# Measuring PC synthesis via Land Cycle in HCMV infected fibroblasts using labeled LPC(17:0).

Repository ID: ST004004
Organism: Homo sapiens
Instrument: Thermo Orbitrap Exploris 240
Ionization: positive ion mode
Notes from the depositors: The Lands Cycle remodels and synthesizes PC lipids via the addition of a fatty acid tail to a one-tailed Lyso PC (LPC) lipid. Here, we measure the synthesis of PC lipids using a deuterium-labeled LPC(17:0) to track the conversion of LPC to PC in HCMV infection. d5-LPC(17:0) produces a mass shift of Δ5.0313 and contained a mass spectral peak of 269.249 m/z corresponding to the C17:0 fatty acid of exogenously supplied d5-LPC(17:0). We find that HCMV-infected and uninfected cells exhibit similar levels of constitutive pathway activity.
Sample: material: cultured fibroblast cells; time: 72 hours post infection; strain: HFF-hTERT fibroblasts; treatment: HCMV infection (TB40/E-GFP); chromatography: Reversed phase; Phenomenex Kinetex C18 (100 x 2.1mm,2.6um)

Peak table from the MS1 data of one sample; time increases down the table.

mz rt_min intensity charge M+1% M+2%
865.4966 6.26 3.8e5 1 49 -
617.5127 6.26 2.0e5 - - -
805.6130 6.26 2.0e5 - - -
437.2728 6.26 1.4e5 - - -
1384.8323 6.26 1.3e5 - - -
826.5439 6.27 9.6e5 1 52 -
831.4990 6.27 7.2e5 1 52 15
821.5325 6.27 4.9e5 1 36 -
809.5175 6.27 4.6e5 1 51 -
441.2977 6.27 2.7e5 - - -
853.4817 6.27 2.4e5 - - -
843.6656 6.27 2.1e5 - - -
385.2738 6.27 1.7e5 - - -
801.5831 6.27 1.7e5 - - -
509.3831 6.27 1.6e5 - - -
575.5510 6.27 1.1e5 - - -
814.5592 6.28 2.0e5 - - -
763.5660 6.28 1.6e5 - - -
859.4811 6.28 9.5e4 - - -
804.6094 6.29 3.7e5 - - -
717.5536 6.29 2.7e5 1 47 -
1062.6554 6.29 2.6e5 1 47 -
521.4391 6.29 1.9e5 - - -
772.5480 6.29 1.7e5 - - -
826.5951 6.29 1.3e5 - - -
796.5185 6.29 1.2e5 - - -
522.5973 6.29 1.2e5 - - -
566.4183 6.29 1.1e5 - - -
1040.6727 6.30 5.1e5 1 63 -
680.5209 6.30 1.5e5 - - -
773.5298 6.30 1.5e5 1 57 -
778.6892 6.30 1.1e5 - - -
1181.7511 6.31 6.0e5 1 76 33
1203.7336 6.31 3.0e5 1 65 -
803.5222 6.31 2.0e5 - - -
778.5594 6.31 1.4e5 - - -
724.4889 6.31 1.1e5 - - -
817.5779 6.31 9.7e4 - - -
703.5105 6.32 8.9e5 1 29 -
790.5596 6.32 4.8e5 1 38 -
